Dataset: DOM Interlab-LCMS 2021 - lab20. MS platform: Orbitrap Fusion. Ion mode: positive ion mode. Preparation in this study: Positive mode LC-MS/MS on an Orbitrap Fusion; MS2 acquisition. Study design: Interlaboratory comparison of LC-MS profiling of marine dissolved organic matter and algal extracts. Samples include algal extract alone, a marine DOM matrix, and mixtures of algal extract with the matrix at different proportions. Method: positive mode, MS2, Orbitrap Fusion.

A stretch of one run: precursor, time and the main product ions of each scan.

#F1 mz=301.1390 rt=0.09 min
m/e: 301.1387,257.0438,236.8751,208.8817,148.0509,148.0457,148.0408,148.0352,148.0247,148.0192
Abundance: 10000,802,1520,836,819,746,1019,2446,1106,947

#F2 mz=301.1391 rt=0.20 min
m/e: 301.1388,257.0437,254.8853,244.9212,236.8756,226.8914,208.8811,148.0466,148.0356,148.0244
Abundance: 10000,1302,1733,1312,1725,1542,1127,1273,2512,1208

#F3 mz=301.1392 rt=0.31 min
m/e: 301.1388,254.8861,236.8753,208.8815,156.9930,148.0459,148.0407,148.0350,148.0293,148.0242
Abundance: 10000,1505,1434,1558,1119,1188,1207,2747,1119,1175

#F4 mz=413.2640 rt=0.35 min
m/e: 413.2629,360.2703,356.8671,328.8730,312.7115,301.1386,270.8837,231.2164,189.0136,185.1980
Abundance: 10000,384,434,633,376,1627,332,363,340,362

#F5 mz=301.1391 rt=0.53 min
m/e: 301.1385,254.8855,236.9188,236.8755,232.9208,203.0207,156.9933,148.0461,148.0354,148.0193
Abundance: 10000,1820,3103,1840,2561,1228,1316,1273,2825,1134

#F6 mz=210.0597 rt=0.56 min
m/e: 210.0592,205.0538,187.0434,186.9633,176.9787,166.0697,163.9850,161.0646,143.0541,141.0383
Abundance: 2627,8838,10000,2766,1663,1448,1079,1881,2949,1510

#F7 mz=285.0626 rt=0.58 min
m/e: 285.0621,257.0678,220.9036,217.0789,203.0207,185.0101,159.0307,149.0166,148.9337,141.0209
Abundance: 2568,2788,2406,1997,3733,1722,1142,1194,10000,1263

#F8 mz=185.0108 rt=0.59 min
m/e: 167.0110,162.0058,161.9682,143.9955,140.9945,139.9864,138.9902,135.9890,125.9851,120.9797
Abundance: 966,904,1095,10000,1124,912,1114,356,7598,8096

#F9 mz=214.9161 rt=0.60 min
m/e: 184.8866,173.9960,148.0528,148.0465,148.0403,148.0335,148.0273,148.0210,133.0999,120.0226
Abundance: 1892,2069,3581,4758,5272,8617,3961,2833,2208,10000

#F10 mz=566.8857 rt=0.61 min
m/e: 499.0039,452.9989,431.0169,385.0118,363.0298,362.9237,226.9493,158.9625
Abundance: 358,1086,1636,494,10000,606,2776,709

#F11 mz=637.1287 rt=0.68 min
m/e: 363.0299,319.0663,283.0457,277.0868,265.0352,227.0198,209.0094,190.9990,183.0632,127.0379
Abundance: 847,10000,597,518,4592,764,2361,9229,241,1930

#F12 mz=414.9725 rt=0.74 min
m/e: 414.9714,397.0063,378.9949,375.0237,373.9845,357.0132,318.9745,282.9768,244.9380,202.9278
Abundance: 4773,415,10000,1135,551,1506,408,784,963,638

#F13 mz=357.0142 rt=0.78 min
m/e: 357.0134,333.8490,300.9875,293.0433,282.9771,275.0331,264.9664,257.0674,203.0206,185.0102
Abundance: 10000,2849,3767,5645,8442,1969,2561,2842,4185,2949

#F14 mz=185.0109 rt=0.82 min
m/e: 162.0058,161.9680,143.9956,143.9575,140.9945,139.9867,138.9903,135.9890,125.9852,120.9798
Abundance: 970,3213,10000,978,2064,2944,1276,891,7979,9458

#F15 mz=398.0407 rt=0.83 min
m/e: 398.0394,375.0236,357.0132,300.9870,296.9925,282.9770,264.9670,246.9561,182.9945,148.0363
Abundance: 536,5913,10000,1378,816,4382,953,304,355,666

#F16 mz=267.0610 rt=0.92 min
m/e: 249.0499,231.0396,226.0367,221.0312,220.9040,213.0292,203.0208,185.0104,159.0313,141.0211
Abundance: 4590,728,630,2600,1417,876,10000,4639,1559,1389

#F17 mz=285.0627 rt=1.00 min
m/e: 285.0617,257.0674,233.8973,221.0313,220.9042,203.0209,192.9092,185.0105,159.0312,141.0210
Abundance: 4351,4905,2340,2710,4614,10000,1475,6133,1891,1583

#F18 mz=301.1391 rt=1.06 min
m/e: 301.1388,254.8863,236.8752,208.8813,148.0468,148.0412,148.0355,148.0295,148.0240,148.0184
Abundance: 10000,2036,1130,1119,1033,1268,3284,976,1617,1027

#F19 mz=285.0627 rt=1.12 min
m/e: 285.0617,257.0671,233.8973,221.0312,220.9040,203.0207,192.9089,185.0105,159.0314,141.0209
Abundance: 6577,5898,1854,2764,5288,10000,1791,5620,3110,2087

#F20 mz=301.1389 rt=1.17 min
m/e: 301.1385,257.0443,236.8750,226.8918,148.0475,148.0419,148.0367,148.0307,148.0254,148.0200
Abundance: 10000,898,1002,1127,1104,1221,2104,990,1154,910

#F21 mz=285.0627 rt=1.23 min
m/e: 285.0612,257.0671,233.8976,221.0312,220.9038,203.0208,192.9089,185.0104,159.0313,141.0210
Abundance: 4343,5503,1591,2825,4944,10000,1494,5039,1992,1957

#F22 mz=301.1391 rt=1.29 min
m/e: 301.1390,254.8864,236.8751,226.8912,148.0495,148.0441,148.0390,148.0325,148.0272,148.0220
Abundance: 10000,952,969,1318,1022,1251,1462,2382,867,1035

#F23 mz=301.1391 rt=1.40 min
m/e: 301.1382,236.8758,203.0207,185.0102,148.0526,148.0470,148.0411,148.0355,148.0293,148.0241
Abundance: 10000,1453,1829,1669,1387,1614,1484,3911,1367,1775

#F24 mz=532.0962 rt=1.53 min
m/e: 532.0943,430.0635,389.0370,347.0270,324.0372,303.0376,275.0066,256.9957,241.0007,218.9803
Abundance: 10000,4536,9565,3621,2390,1727,1816,2128,2134,1664

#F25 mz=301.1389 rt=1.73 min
m/e: 301.1383,254.8857,236.8745,231.0989,201.1518,180.9297,147.0088,138.0574
Abundance: 10000,1003,1410,827,964,974,494,512

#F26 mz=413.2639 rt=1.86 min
m/e: 413.2623,371.8911,328.8717,318.1667,301.1387,296.2521,256.7661,255.0388,250.8887,188.0673
Abundance: 10000,717,866,465,1528,600,506,531,469,508

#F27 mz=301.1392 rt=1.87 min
m/e: 301.1375,165.0724,164.0689,148.0499,148.0437,148.0383,148.0317,148.0264,148.0205,139.1217
Abundance: 10000,1180,1041,1158,1660,1862,1980,1346,1072,1006

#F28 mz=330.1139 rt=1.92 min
m/e: 330.1130,265.9005,237.9062,226.0667,219.8957,218.0653,175.9064,148.0445,148.0391,148.0325
Abundance: 10000,1532,2878,1738,701,1719,508,436,474,757

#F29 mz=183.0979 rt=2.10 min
m/e: 183.0975,169.0952,165.0891,159.9677,154.9888,141.9820,141.9573,136.9519,131.9731,123.0792
Abundance: 4519,230,370,3787,5630,815,5381,670,10000,465

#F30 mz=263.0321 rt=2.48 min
m/e: 263.0316,258.0261,253.0476,240.0157,232.0472,230.0314,214.0365,212.0210,196.0261,194.0103
Abundance: 1847,5430,489,10000,1227,3481,908,2849,392,577

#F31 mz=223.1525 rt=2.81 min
m/e: 223.1510,206.1521,205.1399,194.1522,180.1366,178.1574,176.9792,176.1418,149.0220,147.1000
Abundance: 8682,10000,1016,4807,1323,927,838,1188,2094,852

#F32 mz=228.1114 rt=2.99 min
m/e: 228.1110,211.0845,210.0379,204.9649,186.9545,181.9491,163.9387,136.9519,135.9442,135.0541
Abundance: 10000,2229,932,587,2367,2642,3789,626,787,2568

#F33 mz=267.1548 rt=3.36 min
m/e: 267.1541,244.0831,226.0365,221.0311,220.9039,208.0260,203.0207,185.0103,159.0314,141.0210
Abundance: 6899,689,2585,2583,1219,823,10000,5293,1594,1610

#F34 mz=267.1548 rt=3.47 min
m/e: 267.1542,244.0469,226.0366,221.0312,220.9040,208.0264,203.0208,185.0104,159.0314,141.0211
Abundance: 10000,482,2340,2209,871,771,6646,2754,1223,1036

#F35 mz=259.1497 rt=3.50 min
m/e: 259.1495,235.9651,227.1157,225.8843,217.9546,212.9492,207.8738,194.9388,184.9545,166.9442
Abundance: 10000,1164,884,803,6372,4573,676,9395,3281,4651

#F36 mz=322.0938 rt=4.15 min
m/e: 322.0934,304.1879,299.0775,286.1783,281.0670,276.1932,271.0829,253.0726,227.0931,209.0829
Abundance: 3250,10000,7635,1102,4806,1520,1366,1635,882,1159

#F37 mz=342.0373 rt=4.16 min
m/e: 319.1032,314.0413,301.1378,301.0932,268.0831,263.0777,250.0263,245.0675,229.0724,227.0570
Abundance: 2566,1252,1371,10000,2067,2554,5293,7163,1112,3711

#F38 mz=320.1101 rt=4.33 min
m/e: 320.1093,302.2089,259.0829,239.0836,230.0784,167.0631,158.0579,149.0107,147.0295,131.0004
Abundance: 2905,637,1107,10000,684,1204,708,428,448,429

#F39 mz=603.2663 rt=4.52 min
m/e: 558.1716,445.3650,444.3192,423.0168,415.1607,386.7829,361.0422,319.0538,284.8459,245.0672
Abundance: 814,884,819,874,10000,812,771,819,831,1969

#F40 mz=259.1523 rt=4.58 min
m/e: 259.1499,235.9652,225.8840,217.9546,212.9492,207.8734,194.9388,184.9546,166.9442,125.0950
Abundance: 989,1208,1072,8062,4934,942,10000,3667,5176,1196

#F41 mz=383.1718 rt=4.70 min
m/e: 383.1711,365.1600,270.0988,252.0883,247.0830,229.0726,211.0622,148.0363
Abundance: 9712,594,369,2703,2996,10000,1370,266

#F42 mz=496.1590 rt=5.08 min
m/e: 461.1212,253.1178,235.1073,190.9990,179.0818,161.0712
Abundance: 365,3884,10000,209,393,3081

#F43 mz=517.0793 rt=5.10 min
m/e: 517.0771,511.7667,501.6671,481.1012,353.0538,338.9723,282.9769,264.9658,257.8423,255.0885
Abundance: 4851,437,433,10000,503,491,1461,602,446,919

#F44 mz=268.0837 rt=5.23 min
m/e: 268.0832,263.0779,254.0678,245.0673,236.0574,231.0518,227.0572,213.0413,195.0309,175.0263
Abundance: 7178,2642,655,10000,1731,2220,911,4004,762,679

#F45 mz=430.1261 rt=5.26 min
m/e: 430.1238,415.8365,389.1540,366.1138,340.2284,274.0470,261.0401,244.0364,207.1360,198.0317
Abundance: 10000,2196,2460,2294,2090,3386,2959,2371,2292,2118

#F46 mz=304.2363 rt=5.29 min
m/e: 304.2373,286.2137,280.8646,226.8918,208.8812,205.1683,184.0742,182.1159,148.0345,148.0279
Abundance: 10000,1052,812,2468,1979,1311,1396,5761,1294,779

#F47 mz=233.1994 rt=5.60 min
m/e: 233.1989,217.9546,212.9492,207.9702,202.9651,194.9388,189.9598,184.9546,166.9442,149.1060
Abundance: 9531,5850,6294,1117,940,10000,1577,4758,6499,678

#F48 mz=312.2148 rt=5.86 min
m/e: 307.0245,294.2400,277.1409,267.1574,262.1219,249.1472,224.8964,198.1464,179.1709,139.0736
Abundance: 3887,5902,10000,4474,3760,6161,6171,7314,3781,5045

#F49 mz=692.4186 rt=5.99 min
m/e: 692.4171,530.3647,245.1362,227.1252,148.0491,148.0427,148.0362,148.0294,148.0232,148.0169
Abundance: 10000,1907,646,663,644,952,1682,920,762,547

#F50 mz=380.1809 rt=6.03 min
m/e: 365.1174,362.2301,362.1945,348.1821,339.1277,317.1122,316.1130,315.8827,298.9711,221.1151
Abundance: 4332,5680,4437,4513,4742,10000,5126,5700,5193,7562

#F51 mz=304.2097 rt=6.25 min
m/e: 286.2132,280.8658,272.1984,249.9075,231.8970,226.8915,208.8811,182.1159,148.0372,148.0302
Abundance: 4339,2432,8998,2203,2608,7786,6616,10000,3515,2064

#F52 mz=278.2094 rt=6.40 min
m/e: 278.2089,254.9468,236.9364,231.9307,213.9206,203.9364,192.9469,185.9263,169.9313,148.0336
Abundance: 10000,158,1152,334,1644,174,232,146,930,141

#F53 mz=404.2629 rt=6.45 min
m/e: 404.2610,332.2107,136.0605
Abundance: 10000,523,9873

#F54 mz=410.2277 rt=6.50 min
m/e: 387.2022,374.1941,369.1915,351.1810,333.1705,269.1033,251.0931,229.0724,184.0716,148.0354
Abundance: 1853,635,10000,1465,1604,1209,638,1464,2917,710

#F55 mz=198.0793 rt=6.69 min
m/e: 198.0789,174.9751,167.9804,156.9891,156.9646,151.9591,135.9909,133.9734,133.9488,126.9542
Abundance: 4512,826,933,10000,2900,1439,3323,5029,2332,1188

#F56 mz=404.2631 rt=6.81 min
m/e: 404.2644,363.1762,332.2098,262.1161,148.0539,148.0477,148.0414,148.0346,148.0283,136.0605
Abundance: 8389,501,1516,639,436,615,663,1103,599,10000

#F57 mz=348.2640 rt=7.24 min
m/e: 348.2647,262.1907,248.1752,226.2145,212.1989,208.2041,194.1885,148.0423,148.0359,148.0290
Abundance: 1377,8276,10000,3218,2627,760,717,566,1105,624

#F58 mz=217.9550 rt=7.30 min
m/e: 203.0921,188.0692,176.9700,176.9514,175.0976,171.9459,153.9354,148.0349,137.9861,135.9248
Abundance: 10000,3064,4732,6669,3457,2084,8327,2740,2090,2908

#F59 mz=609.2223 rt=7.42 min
m/e: 609.2191,591.2100,573.2001,365.1962,309.1707,305.9934,300.9879,291.1608,282.9770,264.9660
Abundance: 9316,10000,557,721,714,429,487,806,1455,583

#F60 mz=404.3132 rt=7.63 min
m/e: 404.3121,372.1447,332.2096,324.0031,304.3672,255.1899,217.8064,136.1108,136.0600,132.9322
Abundance: 10000,184,975,220,189,193,185,3123,195,189

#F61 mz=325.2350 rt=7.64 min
m/e: 325.2324,289.1772,284.2917,251.1979,223.2034,155.1051,141.1259,141.0897,135.1155,121.1001
Abundance: 6509,2888,3076,3833,6597,10000,6450,5454,3232,3516

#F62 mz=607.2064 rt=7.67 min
m/e: 607.2047,589.1934,571.3043,547.1844,479.1573,381.1913,348.1813,325.1655,307.1551,282.9767
Abundance: 10000,320,1118,255,224,420,456,1592,561,290

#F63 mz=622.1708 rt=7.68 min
m/e: 622.1697,496.1713,438.1664,396.1557,382.1404,364.1529,341.1378,323.1275,322.1195,293.0808
Abundance: 7812,1261,2007,3076,2607,3994,10000,3403,6396,1179

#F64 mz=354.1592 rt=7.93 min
m/e: 354.1588,350.1972,345.1530,327.1812,309.1706,273.1327,264.1271,201.1119,192.1073,131.0001
Abundance: 3584,471,892,518,452,10000,405,474,1054,450

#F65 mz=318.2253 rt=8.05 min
m/e: 312.9438,300.2660,300.1936,286.1783,269.1358,256.2607,236.0925,231.0884,213.0778,191.1048
Abundance: 4477,6905,4130,5748,8727,10000,4056,4097,7504,4843

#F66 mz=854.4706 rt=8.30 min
m/e: 495.3275,325.2343,269.2089,251.1980,245.1360,227.1256,223.2035,189.1105,155.1052,125.0949
Abundance: 10000,2250,461,1153,1777,2299,931,490,1459,414

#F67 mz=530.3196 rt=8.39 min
m/e: 530.3190,507.2958,466.2706,262.1162,234.1212,220.0695,218.1268,217.0952,202.0591,176.0803
Abundance: 10000,497,1605,8521,406,898,638,336,299,414

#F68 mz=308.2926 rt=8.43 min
m/e: 308.2919,266.9353,243.9197,238.9139,225.9094,220.9040,215.9249,210.9195,202.8933,192.9094
Abundance: 10000,1794,2563,671,1335,3838,427,564,1046,1148

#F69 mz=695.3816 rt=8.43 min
m/e: 371.2756,353.2655,279.2293,261.2189,251.2346,183.1363,169.1570,153.1260,148.0382,135.1155
Abundance: 268,10000,1865,372,1019,1024,327,533,241,217

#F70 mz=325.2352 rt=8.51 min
m/e: 325.2323,307.2237,293.2084,289.1775,284.2924,275.1983,155.1050,151.1105,137.0950,121.1002
Abundance: 10000,1379,2296,1137,1323,1655,1064,1218,1064,1252

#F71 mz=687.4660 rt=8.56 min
m/e: 687.4637,419.2614,405.2461,387.2356,328.2534,327.2501,251.1984,148.0387,148.0314,137.0446
Abundance: 10000,1272,1412,2778,552,219,361,269,249,4653

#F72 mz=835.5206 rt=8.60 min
m/e: 591.4935,539.2849,353.2654,313.2708,279.2292,251.2346,183.1362,169.1570,148.0356,141.1261
Abundance: 10000,439,2725,6084,785,2412,4487,1266,551,457

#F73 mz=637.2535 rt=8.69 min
m/e: 637.2520,619.2413,393.2279,360.2180,337.2021,319.1914,305.9928,305.1696,282.9770,264.9663
Abundance: 9634,10000,693,591,556,1305,625,1646,1467,574

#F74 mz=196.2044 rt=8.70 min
m/e: 196.2041,172.9759,167.9969,154.9888,149.9601,148.0371,139.0680,138.0650,131.9731,126.9709
Abundance: 1064,701,718,10000,942,728,1100,455,3267,887

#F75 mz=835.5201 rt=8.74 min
m/e: 591.4933,353.2653,313.2707,297.2396,279.2291,251.2344,239.2344,183.1361,169.1570,141.1260
Abundance: 10000,2783,5864,327,823,2499,385,3855,1511,403

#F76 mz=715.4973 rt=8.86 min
m/e: 715.4952,447.2929,433.2776,419.2612,415.2667,405.2461,387.2359,251.1980,175.1314,137.0446
Abundance: 10000,764,392,699,1362,759,1533,237,230,4456

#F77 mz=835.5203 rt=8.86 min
m/e: 591.4938,539.2842,353.2656,313.2709,297.2388,279.2294,251.2346,183.1362,169.1571,141.1263
Abundance: 10000,465,2654,5615,332,714,2559,3958,1296,405

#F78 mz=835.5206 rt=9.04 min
m/e: 673.5030,591.4935,539.2841,353.2654,313.2708,279.2291,251.2345,183.1362,169.1571,141.1261
Abundance: 654,10000,432,2771,6182,891,2510,3792,1199,404

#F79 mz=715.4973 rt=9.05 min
m/e: 715.4946,535.3181,447.2929,433.2773,419.2615,405.2460,365.2229,245.1361,227.1256,137.0445
Abundance: 10000,815,952,972,1130,776,522,567,536,4927

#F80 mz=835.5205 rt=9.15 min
m/e: 591.4937,539.2826,353.2655,314.2743,313.2708,297.2398,279.2291,251.2345,183.1362,169.1571
Abundance: 10000,359,3093,395,5474,409,937,2289,3901,1179

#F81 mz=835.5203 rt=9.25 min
m/e: 591.4935,539.2845,353.2654,313.2708,297.2393,279.2293,251.2345,183.1362,169.1571,141.1260
Abundance: 10000,374,2732,5083,358,936,2208,3564,1077,374

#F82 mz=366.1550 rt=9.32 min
m/e: 366.1541,343.1382,325.1278,270.0737,212.0194,201.0400,199.0243,189.0038,174.9883,170.9934
Abundance: 10000,8247,1906,1390,1754,1075,1282,2245,1094,1146

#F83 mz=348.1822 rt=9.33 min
m/e: 348.1812,343.1758,325.1657,316.1885,307.1854,307.1550,148.0426,148.0358,148.0289,148.0224
Abundance: 9058,1281,10000,508,613,3286,575,1030,497,437

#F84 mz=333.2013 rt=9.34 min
m/e: 333.2006,325.1660,301.1772,292.1939,292.1562,291.1904,241.2700,222.0742,165.0531,121.1002
Abundance: 10000,88,126,1827,84,214,101,140,1316,73

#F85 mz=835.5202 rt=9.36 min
m/e: 591.4937,539.2847,353.2655,313.2708,297.2401,279.2292,251.2346,183.1362,169.1571,141.1261
Abundance: 10000,402,3154,5918,403,1053,2534,3843,1299,405

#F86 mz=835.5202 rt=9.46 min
m/e: 591.4937,539.2839,353.2655,313.2708,297.2397,279.2294,251.2346,239.2348,183.1362,169.1571
Abundance: 10000,470,2983,5771,388,979,2234,325,3457,1272

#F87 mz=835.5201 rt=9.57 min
m/e: 591.4938,539.2844,353.2657,313.2709,297.2397,279.2294,251.2347,239.2347,183.1363,169.1572
Abundance: 10000,334,2847,5615,366,1155,2487,345,3652,1223

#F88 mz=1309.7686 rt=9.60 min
m/e: 331.2813,313.2709,257.2451,239.2347,163.0586,145.0482,127.0379
Abundance: 6104,10000,359,2393,473,414,208

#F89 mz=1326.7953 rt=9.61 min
m/e: 331.2812,313.2708,257.2447,239.2346,163.0585,145.0483,127.0376
Abundance: 8799,10000,371,2544,455,361,215

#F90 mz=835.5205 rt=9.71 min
m/e: 591.4938,539.2839,353.2655,313.2709,297.2401,279.2292,251.2346,183.1362,169.1572,141.1261
Abundance: 10000,416,2886,6128,374,1207,2089,3489,1103,362

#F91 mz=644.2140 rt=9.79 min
m/e: 599.1543,470.2769,349.1168,313.2708,291.0753,263.0440,251.0443,148.0463,148.0399,148.0327
Abundance: 1339,552,2839,487,10000,723,7905,470,478,701

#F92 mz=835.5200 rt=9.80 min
m/e: 591.4936,539.2843,353.2654,313.2708,297.2395,279.2291,251.2345,183.1362,169.1571,141.1261
Abundance: 10000,453,2998,5933,381,1292,2100,3364,1125,329

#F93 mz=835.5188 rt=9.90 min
m/e: 591.4935,539.2843,353.2654,313.2708,297.2397,279.2292,251.2345,239.2347,183.1362,169.1572
Abundance: 10000,420,2917,6133,367,1273,2039,382,3020,1012

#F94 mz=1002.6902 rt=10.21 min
m/e: 331.2811,313.2707,257.2450,239.2346
Abundance: 5845,10000,485,2595

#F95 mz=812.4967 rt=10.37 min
m/e: 453.3535,314.2742,313.2708,239.2347,215.1257,159.1002,141.0898
Abundance: 10000,284,8896,281,5171,410,385

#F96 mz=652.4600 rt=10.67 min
m/e: 455.3693,313.2708,257.2451,239.2348,217.1414,199.1309,143.1053,125.0950
Abundance: 10000,8872,211,1167,4392,256,277,657

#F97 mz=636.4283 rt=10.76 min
m/e: 456.3722,439.3379,314.2743,313.2707,239.2344,201.1102,148.0393,148.0321,145.0846,127.0742
Abundance: 493,8662,465,10000,317,4990,242,294,248,508

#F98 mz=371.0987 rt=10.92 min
m/e: 355.0668,326.0339,308.0234,303.0173,299.0589,285.0071,268.9760,266.9973,149.0432,147.0638
Abundance: 8262,376,650,1580,1594,10000,1323,542,342,369

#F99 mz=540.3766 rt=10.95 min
m/e: 540.3739,523.4167,327.1983,283.1725,262.1161,239.1467,221.1363,220.0695,177.1105,133.0847
Abundance: 1793,311,10000,569,1766,415,373,254,1765,4819

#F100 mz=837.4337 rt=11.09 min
m/e: 837.4307,675.3800,659.3562,640.4860,604.4617,581.1926,497.3040,363.1735,314.2741,313.2708
Abundance: 10000,404,1979,273,191,634,862,199,506,966

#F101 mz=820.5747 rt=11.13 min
m/e: 623.4844,605.4730,523.3951,505.3842,467.3690,313.2708,293.2083,285.1667,229.1413,211.1309
Abundance: 2788,1748,4229,1096,2861,10000,1847,1047,1587,1130

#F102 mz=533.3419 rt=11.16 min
m/e: 533.3409,379.2057,365.1892,333.2373,267.1181,223.0923,222.0841,221.1128,221.0772,163.0714
Abundance: 10000,1000,1054,958,883,879,2535,4351,824,9301

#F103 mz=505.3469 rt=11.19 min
m/e: 505.3460,470.3524,333.2376,317.2420,314.2746,303.2271,225.1076,211.0920
Abundance: 10000,233,240,510,122,158,5283,5845

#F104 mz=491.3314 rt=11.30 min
m/e: 491.3299,289.2111,225.1075
Abundance: 6519,381,10000

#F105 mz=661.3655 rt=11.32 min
m/e: 661.3648,625.3872,615.4843,497.3045,405.1253,369.1480,349.1952,313.2713,239.2350,148.0334
Abundance: 10000,194,130,1658,227,168,132,321,95,96

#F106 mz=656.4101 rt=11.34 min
m/e: 656.4003,621.4679,620.4529,459.3197,313.2709,221.0918,148.0451,148.0389,148.0318,147.0558
Abundance: 2534,1007,847,10000,9429,7783,596,703,840,1362

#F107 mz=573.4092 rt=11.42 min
m/e: 573.4080,305.2058,291.1903,279.1182
Abundance: 10000,2769,1365,86

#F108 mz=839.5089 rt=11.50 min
m/e: 839.5034,795.5157,723.4231,685.4079,679.4372,637.3884,583.2624,497.3042,365.1906,313.2708
Abundance: 10000,248,389,2386,238,349,259,1656,304,584

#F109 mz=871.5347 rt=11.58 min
m/e: 871.5329,803.4691,725.4391,715.4201,645.4644,497.3042,397.2162,333.1990,313.2707,148.0360
Abundance: 10000,315,486,408,1261,1326,568,343,527,435

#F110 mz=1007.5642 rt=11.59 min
m/e: 1007.5536,971.5849,953.5739,857.4802,845.4806,809.5372,715.3450,659.3562,497.3036,313.2705
Abundance: 10000,5913,450,1041,1109,309,577,2764,598,282

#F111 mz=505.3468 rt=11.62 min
m/e: 505.3447,317.2429,237.1073,225.1075,211.0921,148.0484,148.0417,148.0350,148.0283,148.0221
Abundance: 10000,374,486,409,9170,362,491,803,498,414

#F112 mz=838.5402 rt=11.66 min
m/e: 641.4493,541.3613,467.3688,403.2211,313.2708,303.1331,293.2083,275.1981,229.1413,173.1157
Abundance: 7627,1145,2242,2250,10000,671,679,508,862,729

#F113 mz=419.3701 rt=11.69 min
m/e: 419.3695,312.0220,285.2760,227.2346,148.0528,148.0462,148.0401,148.0331,148.0264,148.0197
Abundance: 4463,2540,6499,6032,3676,6204,6250,10000,6806,3990

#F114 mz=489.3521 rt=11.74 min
m/e: 489.3510,448.3063,443.7347,377.1844,317.2422,270.2573,223.1284,204.1286,203.1254,195.0972
Abundance: 10000,175,104,214,243,125,148,137,233,1941

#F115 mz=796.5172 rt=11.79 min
m/e: 796.5196,634.4628,396.2341,313.2709,304.1879,286.1773,260.1988,148.0409,148.0340,148.0279
Abundance: 5298,10000,2810,2537,2352,3003,911,508,822,447

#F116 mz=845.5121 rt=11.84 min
m/e: 845.5048,809.5323,807.5195,791.5178,789.5060,709.4440,695.4290,669.4132,553.2947,497.3044
Abundance: 10000,6758,650,688,797,2396,485,2162,394,3120

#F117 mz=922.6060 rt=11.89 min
m/e: 563.4623,325.2341,313.2707,251.1981,233.1874,223.2036,155.1051,148.0370,141.1259,125.0952
Abundance: 10000,1787,4380,1122,253,548,853,257,286,290

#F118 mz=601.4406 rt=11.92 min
m/e: 601.4394,335.2160,333.2368,319.2213,307.1846,305.2058,291.1904
Abundance: 10000,52,1810,545,54,1044,834
